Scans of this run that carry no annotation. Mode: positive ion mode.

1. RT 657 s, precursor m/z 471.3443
[117.971;9 127.113;9 133.092;13 233.978;10 237.219;13 260.261;9 277.152;10 285.098;11 288.144;10 358.856;8 365.131;10 373.206;10 398.166;10 405.010;13 423.201;12 425.335;9 427.116;11 427.280;9 427.404;11 427.996;10 449.362;12 471.349;100]

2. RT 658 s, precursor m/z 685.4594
[87.048;3 145.090;2 175.140;2 200.130;3 203.134;3 233.184;4 255.166;2 261.180;2 440.223;2 475.303;2 495.281;2 496.283;6 497.291;3 552.355;3 553.358;4 554.353;2 608.414;2 609.414;7 649.440;2 665.483;3 666.490;2 685.460;100]

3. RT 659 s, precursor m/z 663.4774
[136.064;4 203.134;6 327.087;3 363.187;5 383.159;8 383.213;3 439.219;25 439.274;4 440.220;15 495.284;100 496.287;34 497.287;7 498.300;3 551.347;74 551.439;9 552.354;17 553.353;7 554.366;4 607.413;35 608.419;13 609.414;7 663.474;25]

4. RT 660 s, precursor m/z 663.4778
[87.047;4 115.969;4 124.090;5 203.140;5 233.188;6 287.180;4 307.127;11 349.277;5 384.152;5 439.219;57 440.223;7 480.317;5 495.284;100 496.291;29 497.295;4 551.349;61 552.352;28 553.357;7 607.412;49 608.420;23 609.423;12 663.479;18]

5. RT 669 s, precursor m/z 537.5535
[77.008;2 87.048;2 123.097;2 191.976;2 213.856;2 221.236;2 224.074;2 253.268;2 256.275;4 280.325;2 281.306;24 282.013;2 282.291;100 283.293;25 284.297;8 299.318;22 299.879;2 300.321;6 310.324;2 311.295;2 356.060;2 537.548;4]

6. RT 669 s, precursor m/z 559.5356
[87.047;5 88.051;6 121.065;4 125.030;10 242.242;6 255.240;5 269.191;4 272.282;4 273.286;5 299.023;7 299.150;4 394.990;7 433.926;6 457.294;4 461.880;5 515.333;9 516.038;4 539.428;5 553.607;4 557.435;6 557.834;6 559.538;100]

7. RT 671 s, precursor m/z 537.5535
[95.086;1 116.975;1 117.965;1 137.031;2 183.042;1 185.100;1 243.214;1 254.257;2 256.272;2 263.703;1 265.232;1 281.304;19 282.290;100 283.293;24 284.295;3 299.316;14 300.319;2 301.320;3 310.318;4 429.299;1 519.535;1 537.553;5]

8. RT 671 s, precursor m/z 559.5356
[87.051;4 87.074;5 116.975;3 133.087;4 158.991;3 203.126;4 270.251;4 283.161;4 293.204;4 308.299;3 309.879;5 370.380;4 373.051;4 394.662;4 430.078;4 458.285;3 487.005;4 499.277;3 515.345;8 516.334;13 552.821;3 559.536;100]

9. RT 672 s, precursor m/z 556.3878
[87.049;47 89.061;36 115.963;31 133.090;100 161.091;35 203.138;43 221.144;45 222.183;38 270.300;33 282.292;36 298.312;30 299.078;31 311.303;41 329.364;34 341.194;41 354.003;32 354.029;32 355.212;30 359.048;29 493.400;37 509.431;41 553.354;30]

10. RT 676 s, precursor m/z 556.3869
[87.048;78 89.065;83 115.967;70 121.015;62 129.100;74 133.091;64 185.160;62 197.022;55 247.099;66 261.181;55 270.295;85 284.279;100 327.212;76 354.306;62 376.905;56 394.303;60 465.788;66 466.952;72 471.966;60 536.887;59 553.359;80 553.953;87]

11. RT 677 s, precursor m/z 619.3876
[89.061;10 97.101;9 113.099;9 141.136;12 161.983;9 211.137;9 235.004;10 247.208;11 265.262;12 337.280;10 351.956;12 371.977;10 414.984;9 456.011;9 476.011;12 499.189;9 558.028;21 561.347;13 573.395;16 594.426;10 617.443;17 619.385;100]

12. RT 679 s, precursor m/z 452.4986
[89.061;12 99.084;12 101.063;11 111.120;8 115.967;10 123.047;11 200.202;9 201.213;9 203.791;9 228.239;10 257.284;8 259.079;9 280.995;9 282.286;8 298.340;10 328.053;9 407.182;7 409.375;7 414.981;6 449.214;7 450.214;9 452.498;100]

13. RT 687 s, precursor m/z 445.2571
[149.029;7 159.070;10 173.101;6 214.986;7 268.087;8 313.042;6 332.154;9 341.200;14 345.207;7 354.235;6 357.191;5 358.959;7 365.117;6 397.208;7 399.247;24 400.252;7 402.766;7 427.233;7 443.323;8 443.352;8 443.425;5 445.260;100]

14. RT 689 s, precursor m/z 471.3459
[113.966;6 117.965;11 133.044;9 137.134;10 153.099;9 179.074;8 204.996;8 212.211;9 222.985;8 234.168;11 235.029;7 269.025;6 274.113;8 282.988;7 303.842;6 316.990;6 363.258;9 388.950;6 426.341;10 427.285;6 469.315;8 471.346;100]

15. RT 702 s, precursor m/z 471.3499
[108.894;7 115.970;9 151.079;6 157.998;8 181.064;6 193.036;7 197.981;8 201.050;6 229.019;6 245.033;8 273.248;7 363.141;6 379.323;6 413.497;9 423.301;7 424.345;7 427.278;8 429.001;6 453.008;9 468.567;9 469.290;6 471.350;100]

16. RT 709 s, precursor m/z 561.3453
[110.038;7 133.977;8 183.067;11 206.030;9 257.280;10 279.284;9 291.145;9 295.900;7 298.319;7 411.287;7 457.301;9 487.339;8 489.312;10 507.364;7 513.486;10 515.339;31 537.386;8 555.040;9 559.409;63 559.537;37 559.614;11 561.344;100]

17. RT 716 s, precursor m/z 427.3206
[90.981;10 115.971;12 117.962;8 134.097;8 149.135;9 150.110;11 155.120;8 161.114;8 173.004;8 177.023;8 206.133;8 206.976;10 208.853;10 213.081;10 323.189;6 381.303;8 384.096;7 423.018;7 424.409;7 425.315;6 425.407;9 427.319;100]

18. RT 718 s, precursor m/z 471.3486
[115.970;7 127.089;7 147.009;7 156.996;8 170.177;5 172.125;5 226.960;7 251.009;8 259.076;6 283.179;8 305.022;5 353.186;6 400.842;5 402.005;6 413.069;6 425.332;7 427.294;8 429.014;6 429.051;5 451.355;8 469.334;14 471.348;100]

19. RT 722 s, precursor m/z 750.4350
[87.051;12 115.089;9 163.008;7 174.081;8 203.130;8 235.902;7 279.016;7 291.224;7 424.042;8 515.034;9 539.288;7 632.443;7 669.440;7 709.129;7 709.408;100 709.789;7 710.417;68 710.935;8 711.409;81 712.401;14 747.512;8 748.513;11]

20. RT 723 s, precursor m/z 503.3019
[91.054;13 115.973;14 163.005;9 240.779;9 265.037;9 304.883;11 314.998;10 319.200;10 353.250;10 365.119;56 366.133;9 399.246;10 400.251;12 403.805;9 416.016;9 433.026;9 437.213;17 457.294;35 458.297;15 501.342;10 501.413;12 503.305;100]

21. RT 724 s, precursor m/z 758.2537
[147.071;30 149.052;44 167.063;20 207.042;30 221.096;20 225.054;25 239.107;32 281.062;37 282.064;23 299.075;100 300.078;29 341.033;32 355.085;38 356.087;19 359.045;72 415.055;32 416.061;25 417.051;26 429.103;34 503.129;26 505.121;20 756.522;18]

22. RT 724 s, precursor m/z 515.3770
[101.074;12 117.092;12 119.960;9 128.007;10 174.013;11 178.049;9 211.104;7 226.897;8 231.009;7 243.040;8 256.275;8 257.279;10 284.976;7 305.005;8 411.282;8 434.285;9 459.357;10 469.350;11 470.334;8 471.827;9 513.386;8 515.376;100]

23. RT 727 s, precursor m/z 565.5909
[100.099;3 155.981;4 158.972;5 177.140;4 247.864;4 267.057;4 281.308;24 282.293;100 283.295;31 284.292;5 299.320;21 300.322;11 309.339;39 310.324;88 311.327;36 327.351;29 328.353;4 329.353;4 427.041;3 562.343;6 563.352;6 565.590;9]

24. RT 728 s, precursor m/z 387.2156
[115.970;8 135.082;8 187.008;8 205.034;8 217.105;10 227.098;7 244.001;9 256.275;8 283.160;18 293.036;8 299.221;8 300.171;9 317.176;7 323.066;6 325.970;6 339.221;6 341.207;24 342.214;7 343.214;8 345.359;7 385.271;24 387.215;100]

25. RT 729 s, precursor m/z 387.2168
[125.067;8 132.992;7 135.126;8 164.953;9 175.004;7 195.198;10 222.123;6 243.090;7 283.171;9 295.198;7 296.299;7 300.161;11 301.754;11 302.000;9 317.218;7 323.974;10 339.243;8 341.210;51 342.211;7 344.097;7 385.275;41 387.215;100]

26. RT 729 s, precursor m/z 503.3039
[131.988;13 172.125;10 183.074;8 191.040;9 221.122;9 239.040;11 289.129;9 301.068;10 319.030;9 341.208;17 351.024;10 357.193;9 357.768;9 365.123;36 367.120;9 399.873;9 437.218;12 457.291;27 458.305;13 458.387;12 501.354;9 503.303;100]

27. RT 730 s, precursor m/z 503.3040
[116.991;9 128.963;12 133.984;14 135.056;11 160.125;9 162.998;10 185.018;12 203.068;9 245.011;9 267.060;9 306.096;10 365.123;48 367.279;11 399.255;13 399.295;12 415.242;9 437.205;12 451.685;11 452.197;9 457.291;17 477.313;8 503.302;100]

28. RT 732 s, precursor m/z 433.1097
[115.078;9 129.060;10 135.089;10 151.020;10 158.968;13 163.010;11 177.020;18 178.022;10 181.061;10 185.069;10 241.053;9 252.985;14 261.064;9 265.153;11 267.063;9 274.067;10 331.194;8 347.096;8 365.121;100 366.121;16 367.143;13 431.455;10]

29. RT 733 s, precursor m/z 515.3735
[102.071;10 122.114;8 184.893;9 206.899;9 209.018;7 219.069;7 228.243;7 246.017;9 315.181;10 347.993;9 390.132;13 399.267;10 405.988;9 423.260;12 451.017;8 469.327;15 470.388;12 471.320;10 475.035;8 490.083;8 513.839;7 515.376;100]

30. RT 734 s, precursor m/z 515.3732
[102.071;8 105.995;7 116.976;8 140.962;8 148.990;13 170.042;9 212.110;8 257.071;8 259.041;10 276.981;8 283.271;8 284.348;9 318.812;9 322.997;8 363.808;9 381.095;9 434.168;8 471.316;11 472.020;10 512.506;10 513.540;8 515.374;100]

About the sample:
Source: Homo sapiens
Instrument: maXis
Method: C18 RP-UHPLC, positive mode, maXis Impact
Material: breast milk
Extract: 80% methanol
Title: Breast Milk metabolomics - Solvent Screen - take 2
Keywords: human samples, breast milk
MassIVE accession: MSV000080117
